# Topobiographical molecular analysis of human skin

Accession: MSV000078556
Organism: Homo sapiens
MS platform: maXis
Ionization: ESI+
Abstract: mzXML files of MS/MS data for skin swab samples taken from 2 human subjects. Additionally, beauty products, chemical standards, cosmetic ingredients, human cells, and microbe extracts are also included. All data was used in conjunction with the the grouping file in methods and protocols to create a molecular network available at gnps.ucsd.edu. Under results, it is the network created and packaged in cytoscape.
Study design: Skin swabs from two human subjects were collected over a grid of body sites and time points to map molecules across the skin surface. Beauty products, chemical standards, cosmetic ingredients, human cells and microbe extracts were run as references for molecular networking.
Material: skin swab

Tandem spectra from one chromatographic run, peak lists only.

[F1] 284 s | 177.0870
105.033 92
105.071 3
106.039 3
107.049 4
116.070 4
123.043 20
124.047 7
125.976 4
145.025 4
147.043 4
177.090 100

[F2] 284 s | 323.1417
105.033 19
106.038 3
123.041 5
177.090 100
178.094 13
195.099 3
201.112 18
202.118 2

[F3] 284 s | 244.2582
87.099 7
115.055 8
125.100 7
145.088 10
151.079 8
155.069 10
178.035 8
181.048 8
185.012 7
186.052 8
190.055 8
199.064 17
213.078 9
244.262 100

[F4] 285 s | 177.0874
104.865 4
105.033 74
106.036 17
106.991 4
117.939 4
119.049 3
123.043 16
124.046 7
141.125 4
145.099 3
158.002 4
159.073 4
175.129 4
177.090 100

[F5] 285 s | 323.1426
105.033 18
106.038 3
123.044 5
177.090 100
178.094 17
195.099 3
196.102 2
201.112 10
202.113 4
285.274 2
289.177 3
323.143 2

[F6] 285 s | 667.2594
147.076 4
163.073 6
227.145 5
287.165 5
307.190 5
323.144 5
345.130 100
346.134 23
347.141 7
347.175 9
458.246 5
468.231 7
527.244 8
665.319 4

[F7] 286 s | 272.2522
123.117 4
143.092 4
170.199 4
181.160 3
187.019 3
201.159 3
224.236 9
233.200 4
236.236 13
237.184 6
254.247 100
255.169 4
255.250 21
256.251 4

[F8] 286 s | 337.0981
105.035 20
151.106 18
176.994 18
177.092 100
207.136 24
223.095 20
227.197 20
231.086 20
233.106 22
301.178 23
307.898 19
321.240 22
330.182 20
335.216 60

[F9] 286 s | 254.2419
110.094 8
115.074 8
133.099 10
135.120 8
139.113 8
145.099 9
163.075 100
167.145 8
183.146 8
191.029 9
192.102 8
209.058 8
224.231 13
225.242 9

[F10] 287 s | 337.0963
108.092 18
125.096 20
144.073 18
151.109 21
155.111 18
228.082 22
244.103 22
277.177 19
293.212 42
312.148 18
326.159 21
335.149 19
335.179 32
335.218 100

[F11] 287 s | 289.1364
106.083 30
107.090 33
167.106 32
171.098 32
179.161 30
217.196 33
237.194 33
246.135 32
247.066 51
269.118 39
272.121 32
273.188 32
278.132 32
289.139 100

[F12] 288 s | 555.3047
153.087 11
207.084 11
227.126 14
231.052 11
245.139 18
293.035 15
318.173 14
519.314 11
521.353 16
539.347 14
540.359 16
553.273 12
553.335 14
555.310 100

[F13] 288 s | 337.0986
93.067 3
123.118 3
141.092 3
149.055 3
159.111 5
168.135 4
217.125 3
239.245 4
257.245 5
275.166 4
290.228 3
315.091 3
334.287 5
335.219 100

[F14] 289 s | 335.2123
117.073 6
149.059 24
150.061 15
151.067 8
199.001 6
234.081 7
257.980 7
277.172 7
301.174 7
307.194 7
316.293 16
333.161 14
333.200 35
335.217 100

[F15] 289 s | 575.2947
213.110 30
227.125 46
261.108 43
337.104 100
338.104 28
365.133 22
369.189 21
383.206 25
387.198 44
401.216 42
521.275 23
539.288 26
557.293 51
558.298 41

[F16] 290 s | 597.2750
115.072 26
127.074 26
153.058 29
236.142 32
307.178 29
323.196 27
344.204 34
345.160 30
391.241 27
425.911 30
463.263 32
577.365 29
594.344 34
595.333 100

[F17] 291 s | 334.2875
95.082 7
105.033 38
129.070 6
149.059 100
150.061 26
155.106 8
177.974 6
253.053 8
257.103 8
280.235 8
280.272 10
298.275 12
316.284 36
318.286 8

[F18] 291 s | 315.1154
95.085 8
105.033 61
149.059 100
150.062 26
157.086 8
191.040 8
269.213 9
275.160 10
279.229 11
280.202 13
280.262 8
281.155 8
298.265 11
315.113 12

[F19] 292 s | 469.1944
105.069 39
147.114 36
177.092 30
221.116 39
261.107 56
261.137 39
262.112 28
277.178 29
295.197 28
409.180 100
410.181 30
434.248 29
435.287 29
467.264 39

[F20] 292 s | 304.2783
113.063 7
123.083 7
127.108 7
163.118 7
181.064 7
213.113 7
240.269 7
256.263 10
261.152 7
268.262 54
269.262 15
285.280 11
286.273 100
287.277 20

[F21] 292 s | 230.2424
128.952 42
129.020 46
149.059 73
150.065 52
160.985 50
163.146 81
164.148 50
177.092 44
189.097 50
190.088 48
193.087 50
204.961 50
228.226 52
228.266 100

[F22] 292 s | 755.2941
131.086 91
143.085 44
167.085 28
195.113 100
253.154 30
339.195 34
415.245 35
444.998 31
486.137 31
496.763 29
515.223 36
605.009 30
659.803 34
753.290 35

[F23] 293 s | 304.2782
137.140 5
191.107 7
191.147 5
227.176 5
242.247 7
250.252 11
256.265 7
259.061 5
268.201 8
268.262 68
269.266 9
285.278 6
286.273 100
287.275 21

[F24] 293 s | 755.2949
105.070 56
141.096 45
157.099 53
195.120 52
253.157 75
393.224 45
395.181 47
399.110 44
456.794 44
550.838 48
615.283 59
617.282 50
752.359 100
753.467 47

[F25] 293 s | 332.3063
105.033 24
122.929 5
149.059 100
150.062 13
173.138 7
195.145 5
197.019 5
261.223 6
264.267 6
270.282 6
279.230 6
294.283 20
295.281 8
312.290 7

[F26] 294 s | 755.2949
95.085 47
131.086 77
143.079 81
157.101 74
167.085 100
169.100 82
195.116 72
209.120 49
428.825 51
455.209 81
515.230 53
752.428 63
753.301 61
753.462 72

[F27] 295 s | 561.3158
125.095 30
213.112 58
227.126 54
245.139 29
355.209 47
369.226 39
373.221 100
374.223 30
387.238 86
401.216 96
525.304 85
526.308 28
543.317 96
544.315 25

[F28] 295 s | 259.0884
121.097 51
128.058 44
135.113 49
141.066 49
143.066 56
163.147 47
164.074 100
171.142 51
205.178 44
207.142 49
222.194 44
230.101 49
257.246 89
259.091 76

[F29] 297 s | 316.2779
105.032 18
121.100 11
133.104 8
149.059 100
150.063 14
233.225 10
250.254 11
262.252 8
263.242 7
280.262 61
281.265 9
298.272 84
299.277 14
300.277 8

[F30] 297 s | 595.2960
125.095 63
133.103 51
196.130 51
265.135 58
281.177 47
289.189 47
309.162 53
337.103 68
349.198 56
365.133 59
368.132 54
377.203 49
580.297 69
593.327 100

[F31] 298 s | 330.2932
105.034 9
109.100 4
149.060 47
211.203 5
228.233 7
259.235 4
264.268 17
277.248 6
292.265 5
293.215 4
294.279 100
295.281 19
296.287 5
312.291 17

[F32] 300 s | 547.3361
217.145 27
227.127 19
285.207 25
337.101 24
359.241 64
360.243 28
369.225 52
371.243 23
387.235 100
388.237 36
511.323 49
512.329 28
529.338 95
530.337 25

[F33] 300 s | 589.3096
125.095 16
213.112 28
227.128 67
383.204 35
397.221 34
401.216 100
402.219 26
415.230 47
416.233 14
535.287 16
553.300 47
554.299 22
571.310 85
572.312 20

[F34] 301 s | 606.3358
213.112 24
227.127 71
228.130 19
365.131 64
366.140 29
383.207 27
397.221 24
401.216 99
415.235 75
553.302 48
554.298 20
571.312 100
572.317 43
589.319 26

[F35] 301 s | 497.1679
95.087 29
109.032 27
119.084 47
163.114 24
187.114 25
193.123 25
213.145 23
240.137 23
261.109 100
262.111 24
314.146 25
338.132 25
340.177 27
495.288 25

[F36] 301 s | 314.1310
105.033 20
136.085 9
143.068 9
149.058 100
150.064 20
159.135 10
203.178 18
209.046 14
231.051 12
235.107 8
245.079 9
294.211 14
297.202 9
297.240 11

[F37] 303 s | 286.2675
95.085 2
113.099 2
121.098 4
153.070 2
161.093 2
163.149 4
197.186 5
215.021 2
228.112 2
238.252 16
239.261 4
250.252 8
268.263 100
269.265 21

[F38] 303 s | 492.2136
105.034 35
117.091 31
119.092 8
149.022 14
149.059 100
192.008 9
193.046 9
193.084 54
194.088 15
201.109 13
211.095 11
251.183 8
265.106 30
341.102 49

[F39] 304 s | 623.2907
121.100 9
163.108 9
199.152 8
215.109 8
319.106 9
323.121 11
337.098 10
338.114 8
442.745 9
587.320 9
607.309 11
621.330 13
621.381 15
623.298 100

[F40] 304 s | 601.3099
125.096 17
227.128 43
228.132 14
261.113 14
305.169 13
365.135 100
366.140 16
413.214 28
567.329 12
583.313 54
584.314 19
598.269 16
599.343 13
601.318 22

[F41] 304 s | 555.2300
97.101 60
131.085 85
145.101 100
149.092 72
227.127 79
233.118 53
235.150 51
245.138 81
251.160 53
261.109 58
495.219 58
519.332 72
553.218 62
553.322 62

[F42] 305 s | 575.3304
227.127 62
245.137 40
337.102 40
365.134 24
369.225 44
370.226 15
387.236 100
388.238 37
397.221 15
415.232 48
539.320 32
540.320 14
557.328 90
558.335 30

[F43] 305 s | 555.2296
117.071 66
131.087 67
145.101 50
149.094 52
155.113 56
195.140 63
227.125 78
338.108 53
495.219 86
521.349 100
538.298 64
539.356 81
541.323 48
553.299 63

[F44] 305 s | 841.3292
107.051 66
117.067 56
119.088 68
131.085 57
135.079 63
143.085 63
166.074 53
191.085 53
193.103 57
221.137 100
234.148 69
333.136 51
541.242 78
837.485 56

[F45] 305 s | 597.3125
97.101 21
125.096 19
126.097 18
135.046 15
147.120 14
225.125 14
227.127 21
254.179 14
354.198 14
371.225 16
389.251 27
559.339 18
576.343 18
595.346 100

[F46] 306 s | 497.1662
115.053 31
119.086 32
138.101 35
201.062 35
249.148 34
261.108 100
277.064 32
295.187 68
320.137 38
337.103 36
357.240 32
461.279 43
478.269 51
495.261 56

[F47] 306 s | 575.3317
125.096 11
227.127 60
245.137 26
337.102 16
369.226 51
387.237 100
388.240 31
397.221 13
415.233 47
416.235 12
539.320 41
540.324 17
557.331 62
558.334 19

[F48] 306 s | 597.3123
123.078 25
125.096 29
167.065 20
209.124 18
211.092 19
227.126 23
395.202 24
442.732 18
529.363 17
541.327 19
559.336 23
564.322 19
594.337 17
595.343 100

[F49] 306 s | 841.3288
119.085 73
132.865 54
133.098 81
155.087 69
157.102 58
265.096 54
279.188 62
327.172 54
335.144 58
361.174 60
363.212 69
481.222 100
482.221 69
761.329 58

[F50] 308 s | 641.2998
107.086 43
111.043 63
190.074 48
209.052 43
229.074 48
263.150 49
318.297 60
319.300 82
365.127 49
421.703 48
602.327 49
603.321 45
638.373 57
639.334 100

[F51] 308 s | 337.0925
91.056 25
155.106 37
174.091 34
198.092 27
217.163 30
230.083 26
239.239 26
257.109 37
273.102 25
295.153 27
303.677 28
305.176 26
335.184 26
335.221 100

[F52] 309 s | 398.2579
107.084 5
123.041 4
133.101 5
193.122 22
225.221 5
264.268 5
282.278 13
283.282 7
300.289 100
301.292 22
302.301 5
361.262 4
380.255 7
382.288 4

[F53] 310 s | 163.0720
105.032 100
106.038 7
113.008 7
139.986 6
143.995 6
161.080 6
163.075 87

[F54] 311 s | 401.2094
101.060 17
111.044 35
129.054 10
183.101 11
201.112 100
202.116 7
255.158 14
273.168 35
274.171 6

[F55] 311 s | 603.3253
97.101 8
125.096 16
171.100 6
227.127 57
228.130 7
397.220 49
398.224 12
415.231 100
416.235 26
549.302 6
567.314 38
568.318 10
585.325 37
586.330 13

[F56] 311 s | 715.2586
109.099 9
137.057 22
145.028 32
149.061 10
150.065 8
177.053 100
178.057 11
189.090 8
203.105 9
318.297 11
319.298 9
327.157 25
353.103 10
695.360 8

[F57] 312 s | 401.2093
101.060 14
111.043 22
129.053 13
163.075 11
183.102 9
201.110 100
202.115 11
255.154 24
257.227 6
273.169 32
274.171 12
329.159 8
399.078 7
399.277 7

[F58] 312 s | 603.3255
125.096 19
227.126 61
228.128 11
261.108 18
365.132 18
366.139 10
397.221 49
398.225 12
415.233 100
416.235 28
567.315 34
568.318 16
585.325 47
586.329 17

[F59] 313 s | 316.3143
105.033 65
106.085 21
127.079 10
149.059 100
150.062 19
213.982 8
216.093 7
219.096 8
226.105 8
261.216 8
271.017 8
279.231 10
280.232 8
301.174 12

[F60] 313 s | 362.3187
95.087 9
105.033 45
106.036 13
163.076 82
164.076 29
182.117 9
279.264 9
324.293 10
326.306 32
327.308 9
342.304 17
343.305 11
344.315 100
345.319 39
